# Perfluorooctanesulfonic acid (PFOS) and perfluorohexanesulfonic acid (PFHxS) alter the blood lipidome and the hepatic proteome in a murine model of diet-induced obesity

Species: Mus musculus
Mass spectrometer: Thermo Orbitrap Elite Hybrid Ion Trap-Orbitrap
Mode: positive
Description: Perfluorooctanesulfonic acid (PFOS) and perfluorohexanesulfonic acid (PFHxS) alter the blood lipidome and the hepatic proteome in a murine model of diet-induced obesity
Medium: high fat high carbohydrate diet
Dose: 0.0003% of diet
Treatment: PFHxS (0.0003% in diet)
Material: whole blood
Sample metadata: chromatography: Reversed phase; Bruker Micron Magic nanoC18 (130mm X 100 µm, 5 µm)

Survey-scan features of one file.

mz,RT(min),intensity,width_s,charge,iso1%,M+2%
373.103,43.80,3.0e4,95,-,-,-
355.070,44.35,1.5e7,31,-,-,-
357.068,44.35,3.6e6,31,-,-,-
445.120,44.35,2.1e6,35,1,42,22
373.098,44.35,6.2e5,23,-,-,-
374.097,44.35,7.3e4,19,1,9,4
375.095,44.35,2.9e4,23,1,10,-
449.113,44.35,2.4e4,35,-,-,-
633.149,44.39,5.5e5,23,1,41,26
593.156,44.39,1.2e5,19,1,43,27
628.193,44.39,5.1e4,19,1,54,27
799.181,44.57,2.2e4,32,-,-,-
855.204,44.64,3.2e4,32,1,78,53
537.534,44.71,5.8e4,79,1,36,8
653.123,44.71,3.5e4,36,-,-,-
369.086,44.92,2.2e4,80,-,-,-
783.165,45.13,6.3e4,21,1,62,41
352.340,45.20,3.0e5,153,1,14,-
543.099,45.56,2.7e5,25,1,31,17
521.117,45.56,1.3e5,50,1,31,-
483.133,45.63,3.3e4,29,1,31,20
523.114,45.77,2.5e4,50,-,-,-
684.202,46.18,1.4e6,42,1,62,43
689.157,46.18,6.2e5,37,1,58,36
527.158,46.39,4.1e4,33,1,33,20
381.297,46.53,2.2e4,21,-,-,-
613.162,46.60,3.3e4,37,1,57,-
369.122,46.67,5.3e4,79,-,-,-
434.082,46.94,3.9e4,116,1,20,-
429.089,47.01,2.3e7,100,1,43,30
445.120,47.01,5.4e6,33,1,43,24
707.168,47.01,3.3e6,29,1,64,49
667.176,47.01,1.2e6,79,1,58,36
651.145,47.01,1.0e6,103,-,-,-
373.098,47.01,6.6e5,49,1,3,4
433.082,47.01,3.3e5,62,1,10,4
360.028,47.01,3.2e5,58,1,6,-
361.025,47.01,2.2e5,65,-,-,-
685.186,47.01,6.4e4,25,1,40,32
449.113,47.01,6.4e4,33,1,21,-
374.097,47.01,6.3e4,49,1,9,-
463.131,47.01,5.1e4,29,1,28,20
382.044,47.01,3.6e4,95,-,-,-
702.213,47.08,7.1e5,29,1,51,32
413.058,47.08,3.1e4,58,1,30,-
723.141,47.08,3.0e4,29,1,57,43
551.328,47.22,3.2e4,98,-,-,-
557.151,47.29,3.8e4,65,1,38,-
495.266,47.29,2.8e4,82,-,-,-
889.233,47.36,1.1e7,37,1,89,81
963.251,47.36,8.6e6,28,1,95,88
1003.242,47.36,1.5e6,37,1,93,82
998.287,47.36,1.1e6,28,1,95,74
741.195,47.36,7.4e5,33,1,60,41
947.220,47.36,7.3e5,25,1,88,66
764.573,47.36,6.8e5,28,1,49,13
1185.305,47.36,6.0e5,28,1,103,104
1111.287,47.36,6.0e5,28,1,109,99
652.145,47.36,5.6e5,103,1,63,22
1037.268,47.36,5.2e5,28,1,90,80
815.213,47.36,5.1e5,28,1,73,52
725.163,47.36,3.6e5,33,1,59,43
855.206,47.36,1.5e5,37,-,-,-
1259.324,47.36,1.5e5,28,1,119,-
906.258,47.36,1.4e5,28,1,83,70
857.185,47.36,1.3e5,28,1,73,52
447.100,47.36,1.2e5,65,1,29,22
612.164,47.36,1.1e5,33,1,44,28
850.251,47.36,9.7e4,28,1,85,57
799.182,47.36,8.9e4,28,1,70,43
727.142,47.36,7.4e4,37,-,-,-
980.275,47.36,7.2e4,32,1,85,60
857.205,47.36,6.9e4,37,1,48,19
745.191,47.36,6.1e4,33,1,36,-
1146.323,47.36,5.9e4,32,1,104,-
1220.342,47.36,5.6e4,33,1,110,-
1072.304,47.36,5.3e4,33,1,98,83
982.253,47.36,4.9e4,28,1,89,58
853.230,47.36,3.5e4,25,1,72,-
729.141,47.36,3.4e4,33,-,-,-
1022.238,47.36,3.3e4,28,1,67,-
767.135,47.36,3.3e4,33,-,-,-
523.114,47.36,3.2e4,41,1,34,-
988.208,47.36,3.0e4,37,-,-,-
1095.255,47.36,3.0e4,28,1,87,71
1021.237,47.36,3.0e4,33,-,-,-
760.200,47.36,2.7e4,28,1,65,32
1024.214,47.36,2.7e4,25,1,94,45
1333.342,47.36,2.3e4,32,1,113,-
908.236,47.36,2.2e4,28,-,-,-
802.161,47.36,2.2e4,33,1,72,44
909.237,47.36,2.2e4,25,1,73,-
949.198,47.36,2.1e4,24,-,-,-
924.269,47.42,2.0e6,37,1,85,72
852.230,47.42,3.9e4,25,-,-,-
669.154,47.42,2.1e4,28,-,-,-
873.202,47.48,1.1e6,33,1,76,61
1151.278,47.48,9.5e4,37,1,104,95
1225.298,47.48,8.3e4,37,1,113,-
1077.260,47.48,7.7e4,37,1,105,76
